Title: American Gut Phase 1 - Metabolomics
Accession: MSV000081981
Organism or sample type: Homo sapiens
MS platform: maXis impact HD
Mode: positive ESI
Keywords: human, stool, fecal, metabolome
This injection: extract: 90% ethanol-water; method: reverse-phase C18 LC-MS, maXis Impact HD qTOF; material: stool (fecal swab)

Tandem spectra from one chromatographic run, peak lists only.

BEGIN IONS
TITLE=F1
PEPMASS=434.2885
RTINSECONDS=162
89.060 34
133.086 40
177.112 19
221.139 5
265.165 3
327.200 5
371.226 5
415.254 100
416.257 22
417.258 5
432.278 29
END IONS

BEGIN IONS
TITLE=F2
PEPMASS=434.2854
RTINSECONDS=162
89.060 30
133.086 32
177.111 18
221.137 7
327.202 4
415.254 100
416.257 23
417.258 5
432.279 33
END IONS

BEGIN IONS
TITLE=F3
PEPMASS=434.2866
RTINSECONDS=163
89.060 30
133.086 35
177.112 20
221.138 5
265.163 3
327.201 4
371.226 4
415.253 100
416.258 22
417.259 4
432.280 31
END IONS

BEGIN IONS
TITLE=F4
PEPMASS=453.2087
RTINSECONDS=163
393.208 6
394.213 3
451.214 100
453.210 80
END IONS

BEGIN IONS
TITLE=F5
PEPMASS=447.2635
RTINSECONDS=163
87.042 7
89.061 19
103.037 54
104.044 6
121.086 6
131.070 12
133.085 38
134.094 4
135.091 3
147.064 5
149.085 3
175.094 10
177.110 18
189.111 3
191.093 16
207.125 3
209.139 3
221.138 8
235.118 10
236.117 4
251.152 5
279.144 5
283.170 4
298.160 4
328.855 3
383.231 4
386.221 3
393.213 14
411.218 10
415.253 5
429.235 100
430.234 41
431.241 5
447.257 11
END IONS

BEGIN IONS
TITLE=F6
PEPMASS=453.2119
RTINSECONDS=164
393.209 13
451.214 100
453.214 17
END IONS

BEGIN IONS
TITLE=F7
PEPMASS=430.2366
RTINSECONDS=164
89.059 41
103.039 4
133.085 38
177.112 18
221.142 5
415.254 100
416.259 11
END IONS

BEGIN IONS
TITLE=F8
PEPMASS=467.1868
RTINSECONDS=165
97.965 5
133.089 5
149.021 6
211.099 3
219.031 5
234.075 7
280.164 4
284.854 4
356.897 4
377.224 5
406.972 5
407.185 15
409.191 6
440.972 4
463.545 4
464.211 4
464.773 4
465.192 100
467.189 21
END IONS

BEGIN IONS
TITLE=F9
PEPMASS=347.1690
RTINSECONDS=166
95.089 10
113.060 9
117.068 10
132.887 6
175.044 7
186.902 11
186.951 7
191.182 10
197.985 8
275.158 9
279.111 6
287.142 7
288.123 11
295.007 7
330.146 9
343.075 7
345.151 18
347.165 100
END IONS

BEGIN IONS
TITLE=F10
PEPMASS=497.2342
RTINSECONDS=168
90.070 7
158.942 6
159.114 4
195.071 3
210.984 4
240.941 3
265.940 4
278.948 3
305.161 5
323.003 3
331.085 4
350.026 3
368.070 3
369.828 3
386.911 3
395.219 5
415.069 4
440.992 4
448.689 4
472.966 4
482.185 3
494.321 4
495.101 3
495.202 13
495.242 100
497.235 91
END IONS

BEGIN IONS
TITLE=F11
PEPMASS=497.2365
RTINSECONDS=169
363.169 2
453.204 3
495.243 67
497.235 100
END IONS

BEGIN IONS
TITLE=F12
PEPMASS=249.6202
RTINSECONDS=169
90.058 10
97.010 19
107.087 14
124.090 14
133.089 14
139.056 16
140.054 17
145.017 32
152.061 21
159.103 12
161.016 14
162.068 22
163.026 45
171.068 11
174.069 14
177.048 29
177.995 11
181.036 29
183.079 40
189.040 35
190.045 15
193.060 11
204.091 13
205.092 50
207.058 100
208.053 20
218.104 53
227.102 90
228.110 16
231.114 14
232.046 23
233.069 34
240.111 17
END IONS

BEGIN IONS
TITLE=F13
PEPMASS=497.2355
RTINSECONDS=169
437.236 5
495.240 100
497.236 56
END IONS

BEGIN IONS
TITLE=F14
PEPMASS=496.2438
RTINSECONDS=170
124.088 2
208.925 2
209.116 2
218.962 3
249.126 2
275.112 3
388.134 3
406.988 2
413.169 2
437.235 56
438.243 18
439.229 3
448.140 3
491.530 2
494.590 4
496.245 100
END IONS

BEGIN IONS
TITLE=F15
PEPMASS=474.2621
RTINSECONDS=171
89.060 36
103.038 5
133.086 36
177.112 21
221.139 5
415.251 4
459.280 100
460.283 15
END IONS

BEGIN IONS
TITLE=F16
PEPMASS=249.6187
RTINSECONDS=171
89.058 26
98.065 34
125.091 17
127.001 27
133.962 20
135.118 21
167.107 18
174.904 21
189.034 27
190.043 23
196.087 24
205.044 17
205.093 89
206.093 19
219.883 17
227.105 100
231.144 20
233.062 17
233.167 16
END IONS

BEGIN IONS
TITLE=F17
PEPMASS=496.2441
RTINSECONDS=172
123.108 4
151.150 5
186.929 3
217.070 3
230.158 3
254.176 6
275.059 2
275.124 3
298.906 3
316.901 4
323.212 3
337.173 4
357.015 3
363.827 3
422.258 4
423.833 3
437.106 4
437.188 3
437.233 41
438.244 12
438.744 5
453.105 3
471.898 5
474.124 4
475.919 3
481.252 3
493.233 6
496.248 100
END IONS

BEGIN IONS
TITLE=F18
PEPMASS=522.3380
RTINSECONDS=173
89.060 31
131.071 3
133.085 35
177.113 19
221.137 7
265.165 5
309.192 3
503.305 100
504.310 24
505.312 4
520.332 97
522.338 7
END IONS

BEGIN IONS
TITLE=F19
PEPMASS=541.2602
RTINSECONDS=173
129.990 3
140.069 3
200.955 3
238.870 3
251.085 3
275.009 3
285.218 3
360.983 3
367.186 4
403.082 3
404.757 4
435.969 4
446.935 4
471.993 4
477.017 4
495.232 3
502.829 3
503.878 3
508.921 4
515.064 3
535.018 3
535.392 2
538.183 4
538.284 4
538.496 3
539.268 61
541.260 100
END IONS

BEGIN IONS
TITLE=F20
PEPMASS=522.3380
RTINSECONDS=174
89.060 32
133.086 34
177.112 17
221.139 6
265.163 3
459.279 4
503.306 100
504.310 24
505.312 4
520.332 100
522.336 5
END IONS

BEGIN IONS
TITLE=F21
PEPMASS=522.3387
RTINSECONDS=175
89.060 26
133.086 35
177.112 19
221.137 6
265.165 4
503.306 100
504.310 23
505.311 4
520.332 94
522.339 5
END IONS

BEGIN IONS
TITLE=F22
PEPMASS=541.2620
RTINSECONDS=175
481.263 7
539.268 100
541.261 61
END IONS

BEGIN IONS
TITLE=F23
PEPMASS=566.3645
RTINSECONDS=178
89.060 21
133.086 28
177.112 12
547.332 66
548.336 14
549.339 3
564.359 100
566.365 6
END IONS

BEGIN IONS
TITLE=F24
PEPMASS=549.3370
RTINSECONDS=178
87.043 4
89.060 72
90.062 3
131.070 5
133.086 93
134.089 10
175.096 6
177.112 56
178.116 6
221.137 14
265.164 8
309.193 7
327.202 4
353.220 7
371.230 4
397.243 3
459.280 4
503.306 4
547.333 100
549.336 6
END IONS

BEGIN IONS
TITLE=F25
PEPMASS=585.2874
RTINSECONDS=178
115.054 2
159.113 1
177.017 2
261.714 2
275.086 2
293.025 2
313.198 2
327.134 2
350.172 1
371.215 2
415.250 1
432.176 1
435.218 1
438.869 1
451.217 1
452.224 2
496.230 1
511.407 1
513.184 2
521.160 2
524.003 2
524.083 2
533.290 1
536.500 2
537.159 2
539.215 1
567.286 2
568.267 1
571.162 1
582.977 2
583.195 2
583.296 36
583.383 1
585.288 100
END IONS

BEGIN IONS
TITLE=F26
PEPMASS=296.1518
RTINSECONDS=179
89.066 11
91.067 12
117.070 19
119.002 7
134.981 5
138.032 9
142.999 9
144.054 6
157.971 8
164.050 10
168.091 10
171.062 8
194.071 9
195.067 11
198.083 6
203.018 7
227.017 8
231.826 7
235.075 8
251.082 6
251.894 7
257.082 7
272.094 8
278.089 7
279.097 8
294.149 9
296.149 100
END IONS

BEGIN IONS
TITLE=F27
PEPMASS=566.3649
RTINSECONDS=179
89.060 20
133.086 23
177.111 11
221.138 3
547.332 63
548.335 16
549.339 4
564.359 100
566.365 6
END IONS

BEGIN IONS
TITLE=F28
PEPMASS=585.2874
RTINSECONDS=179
525.294 9
583.292 100
585.288 92
END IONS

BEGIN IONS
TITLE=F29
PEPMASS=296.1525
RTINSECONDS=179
131.950 4
138.034 6
149.045 8
153.050 5
154.069 8
177.113 15
187.011 6
198.082 7
210.119 9
211.044 9
220.882 5
233.070 5
251.086 4
253.086 8
261.098 5
281.718 8
290.962 6
296.151 100
END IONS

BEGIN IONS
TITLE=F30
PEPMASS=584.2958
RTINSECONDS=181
80.949 3
166.014 3
208.926 3
273.125 2
274.928 3
311.136 3
313.210 2
326.295 2
328.046 2
351.116 2
372.132 3
389.172 3
393.954 3
403.142 3
419.219 3
433.195 2
491.123 2
507.269 2
517.264 2
521.306 3
525.292 47
526.296 12
526.969 2
527.272 3
540.882 3
549.291 2
554.877 2
556.628 3
559.035 2
575.818 2
577.670 3
580.351 2
580.511 2
582.268 2
584.298 100
END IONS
